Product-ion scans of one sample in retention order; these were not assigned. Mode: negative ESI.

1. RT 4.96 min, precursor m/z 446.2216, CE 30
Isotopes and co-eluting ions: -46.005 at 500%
>10%	145.0644 372.2025 386.2083

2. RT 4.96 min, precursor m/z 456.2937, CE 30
>10%	130.0853 439.2653 456.2895
<10%	155.0991 172.1237 232.0460 414.2602 414.2756

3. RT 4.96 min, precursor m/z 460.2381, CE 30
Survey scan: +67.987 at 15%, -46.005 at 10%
>10%	126.0650 372.1937 386.2008 416.2061 416.2234 430.2357

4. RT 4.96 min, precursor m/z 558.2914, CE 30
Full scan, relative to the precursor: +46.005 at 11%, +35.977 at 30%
>10%	514.2460 514.2714 558.2908
<10%	141.0147

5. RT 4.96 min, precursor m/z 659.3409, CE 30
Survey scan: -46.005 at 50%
>10%	615.2683 615.3345 645.3287 659.3334

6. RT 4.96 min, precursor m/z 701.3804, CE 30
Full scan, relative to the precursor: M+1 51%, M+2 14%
>10%	671.3875 701.3835
<10%	639.3146 667.3499 699.1871

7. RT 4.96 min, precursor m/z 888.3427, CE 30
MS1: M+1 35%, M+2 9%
>10%	888.3427
<10%	568.2968 844.3572

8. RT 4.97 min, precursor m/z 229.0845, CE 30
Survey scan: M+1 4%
>10%	109.0394 127.0500 145.0590 145.0678 167.0832 222.8329 223.0278 224.0380 225.2643 226.0643 227.0560 227.2368

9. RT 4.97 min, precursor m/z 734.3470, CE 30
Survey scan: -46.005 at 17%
>10%	716.3337

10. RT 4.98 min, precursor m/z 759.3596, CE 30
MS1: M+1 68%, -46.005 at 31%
>10%	741.3675

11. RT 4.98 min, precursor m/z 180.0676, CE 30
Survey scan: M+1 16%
>10%	72.0109

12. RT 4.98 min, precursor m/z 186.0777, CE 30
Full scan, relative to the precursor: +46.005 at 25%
>10%	43.0203 108.0445

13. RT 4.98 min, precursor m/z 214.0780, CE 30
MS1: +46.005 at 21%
>10%	42.0008 59.0149

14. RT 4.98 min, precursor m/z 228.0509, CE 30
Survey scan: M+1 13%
>10%	41.9986 61.9913 70.0272

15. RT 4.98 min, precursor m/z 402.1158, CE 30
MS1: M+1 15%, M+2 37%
>10%	61.9882 141.0638 142.0496

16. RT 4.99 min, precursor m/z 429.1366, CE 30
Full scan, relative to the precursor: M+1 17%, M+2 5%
>10%	61.9888

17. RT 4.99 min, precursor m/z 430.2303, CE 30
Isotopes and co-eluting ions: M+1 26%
>10%	61.9890 144.0752 145.0593 267.1886 329.1902 386.2041 430.2249
<10%	74.0266 240.1313

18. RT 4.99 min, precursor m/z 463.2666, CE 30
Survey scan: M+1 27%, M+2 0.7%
>10%	127.0461 130.0866 153.0761 159.0733 207.1293 282.2321 400.2224
<10%	95.9748

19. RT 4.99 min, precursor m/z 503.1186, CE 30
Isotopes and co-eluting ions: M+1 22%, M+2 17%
>10%	503.1206
<10%	145.0585

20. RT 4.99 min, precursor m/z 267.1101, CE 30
>10%	110.0704

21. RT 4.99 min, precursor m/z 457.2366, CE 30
>10%	130.0919 172.1224 265.1474 309.1472 326.2077 415.2713 422.2289 440.2686 457.2393
<10%	155.0932 413.2263

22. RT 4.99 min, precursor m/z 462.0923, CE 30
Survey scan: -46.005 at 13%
>10%	462.0968
<10%	240.9942

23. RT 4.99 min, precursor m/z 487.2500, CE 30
>10%	243.1512 443.2245 487.2553

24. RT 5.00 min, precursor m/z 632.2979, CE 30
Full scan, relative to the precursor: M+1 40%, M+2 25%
>10%	265.1476 632.3051

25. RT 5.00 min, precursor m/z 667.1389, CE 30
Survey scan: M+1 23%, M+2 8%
>10%	667.1411
<10%	210.9924 595.2646 649.2627

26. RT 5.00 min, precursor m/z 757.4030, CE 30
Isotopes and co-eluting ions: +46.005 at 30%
>10%	667.1555 695.9529 739.3815 757.4064

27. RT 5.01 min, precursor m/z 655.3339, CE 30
>10%	265.1474 611.3262 625.3055 637.3358 638.3157

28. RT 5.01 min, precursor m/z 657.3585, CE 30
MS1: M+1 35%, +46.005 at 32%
>10%	613.3278 613.3558 657.3582
<10%	61.9869 557.0198 614.0450

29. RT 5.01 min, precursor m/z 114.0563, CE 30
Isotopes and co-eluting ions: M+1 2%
>10%	114.0642

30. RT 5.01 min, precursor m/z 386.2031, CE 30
>10%	61.9938 144.0779 157.1297 344.2330 386.2010
<10%	131.0817 173.0977 261.9637

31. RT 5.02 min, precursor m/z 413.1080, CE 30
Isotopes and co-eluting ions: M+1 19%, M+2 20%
>10%	61.9877 152.9998 188.0396 216.0273

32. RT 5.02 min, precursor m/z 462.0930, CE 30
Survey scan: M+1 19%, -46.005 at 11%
>10%	462.0888
<10%	61.9896 114.0552 228.0201 241.0035 361.0370 380.0211

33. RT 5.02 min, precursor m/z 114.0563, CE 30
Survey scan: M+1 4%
>10%	41.9992 44.9993 114.0527

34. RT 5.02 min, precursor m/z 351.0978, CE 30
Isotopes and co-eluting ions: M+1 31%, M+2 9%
>10%	59.0133 170.0926 308.0953

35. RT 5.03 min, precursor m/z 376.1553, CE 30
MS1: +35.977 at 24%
>10%	148.0430 166.0915 222.1171 249.1269 341.1238
<10%	46.9972 140.0714 166.0797 169.1345 217.0056 243.1125 271.1426 293.1038

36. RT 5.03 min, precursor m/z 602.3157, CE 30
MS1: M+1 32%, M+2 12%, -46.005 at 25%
>10%	558.2920 602.3157
<10%	572.3029 584.2969

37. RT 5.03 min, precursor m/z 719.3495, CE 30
>10%	675.2939

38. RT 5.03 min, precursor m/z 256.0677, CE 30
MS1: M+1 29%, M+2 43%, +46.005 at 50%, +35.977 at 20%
>10%	61.9869

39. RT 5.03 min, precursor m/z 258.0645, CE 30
>10%	61.9841 130.0931 212.0905

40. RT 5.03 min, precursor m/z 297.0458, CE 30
>10%	43.0010 59.0165 76.9709 94.9797 97.0308 235.0396

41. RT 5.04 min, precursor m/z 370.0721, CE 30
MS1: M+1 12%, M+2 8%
>10%	44.9978 111.0073 125.0217 139.0310 141.0197 143.0298 156.0524 174.0018 200.0534 200.0702 228.0446 228.0636
<10%	44.0142 169.0297

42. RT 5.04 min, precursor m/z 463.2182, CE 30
>10%	59.0149 200.1417 326.2002 332.1668 400.2174

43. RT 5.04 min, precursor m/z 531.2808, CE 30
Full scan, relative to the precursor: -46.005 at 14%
>10%	443.2162 487.2460 531.2856

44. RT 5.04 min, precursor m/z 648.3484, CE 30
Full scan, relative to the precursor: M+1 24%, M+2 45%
>10%	612.3698
<10%	648.3555

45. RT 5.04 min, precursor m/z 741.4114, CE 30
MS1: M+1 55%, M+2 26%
>10%	723.3887 741.4016

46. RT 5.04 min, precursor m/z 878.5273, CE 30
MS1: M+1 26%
>10%	265.1484 878.5316

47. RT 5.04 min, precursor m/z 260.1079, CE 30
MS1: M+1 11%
>10%	112.0172 226.1170

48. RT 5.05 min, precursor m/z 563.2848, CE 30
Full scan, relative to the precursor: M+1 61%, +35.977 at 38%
>10%	432.1938 563.2931

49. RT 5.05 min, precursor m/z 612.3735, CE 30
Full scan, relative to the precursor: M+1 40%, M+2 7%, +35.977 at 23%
>10%	427.2655 612.3702
<10%	340.1967 371.1985 371.2586 371.2730 386.2362 428.2905 442.3068 498.3103 499.3258

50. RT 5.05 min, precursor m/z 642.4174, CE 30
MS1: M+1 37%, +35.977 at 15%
>10%	428.2788 598.3889 642.4184

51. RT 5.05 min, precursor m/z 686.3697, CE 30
>10%	499.3258 612.3442 612.3685 686.3798
<10%	442.2966

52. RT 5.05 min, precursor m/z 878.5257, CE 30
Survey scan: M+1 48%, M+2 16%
>10%	265.1509 878.5350

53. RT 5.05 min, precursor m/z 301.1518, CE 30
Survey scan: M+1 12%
>10%	43.0009 59.0165 123.0547 155.0894 201.0270 212.9025 241.2087 301.1549

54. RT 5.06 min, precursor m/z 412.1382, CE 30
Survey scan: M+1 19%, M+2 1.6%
>10%	152.9956 325.1121
<10%	78.9553 170.9983 171.0969

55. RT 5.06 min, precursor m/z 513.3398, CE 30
>10%	513.3467 513.3579

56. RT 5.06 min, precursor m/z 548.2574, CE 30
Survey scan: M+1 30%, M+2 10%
>10%	416.1746 442.1915 460.1977 504.2276 548.2603
<10%	430.2017

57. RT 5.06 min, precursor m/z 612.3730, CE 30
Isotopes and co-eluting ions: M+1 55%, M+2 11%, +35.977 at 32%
>10%	427.2652 612.3752
<10%	186.0899 314.2212 371.1874 371.2676 409.2648 427.3265 428.2839 442.3013 442.3174 499.2955 499.3195 594.3669

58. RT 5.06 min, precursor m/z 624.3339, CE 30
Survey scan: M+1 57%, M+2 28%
>10%	509.3073 606.3044 612.3749 624.3307

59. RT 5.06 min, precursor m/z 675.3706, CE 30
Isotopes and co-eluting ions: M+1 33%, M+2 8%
>10%	61.9890 612.3713 675.3666
<10%	427.2663 428.2808

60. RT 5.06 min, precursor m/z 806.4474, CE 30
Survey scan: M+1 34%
>10%	193.0687 612.3700
<10%	193.0828 746.3306

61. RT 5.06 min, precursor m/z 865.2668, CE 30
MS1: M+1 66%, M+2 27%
>10%	865.2604
<10%	847.2622

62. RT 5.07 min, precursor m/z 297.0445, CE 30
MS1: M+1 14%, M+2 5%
>10%	61.0118 76.9677 94.9828 157.0646

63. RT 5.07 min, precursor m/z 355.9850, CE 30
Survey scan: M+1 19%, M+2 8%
>10%	111.0187 139.0095 139.0196

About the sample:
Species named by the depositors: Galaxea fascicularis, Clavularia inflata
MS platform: ABI Sciex 6600 TripleTOF
Preparation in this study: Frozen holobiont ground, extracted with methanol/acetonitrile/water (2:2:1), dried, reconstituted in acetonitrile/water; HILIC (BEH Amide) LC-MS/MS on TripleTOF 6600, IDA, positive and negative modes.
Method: HILIC, negative mode
Material: whole coral holobiont
Treatment: control (27 °C)
Time: 72 h
Sample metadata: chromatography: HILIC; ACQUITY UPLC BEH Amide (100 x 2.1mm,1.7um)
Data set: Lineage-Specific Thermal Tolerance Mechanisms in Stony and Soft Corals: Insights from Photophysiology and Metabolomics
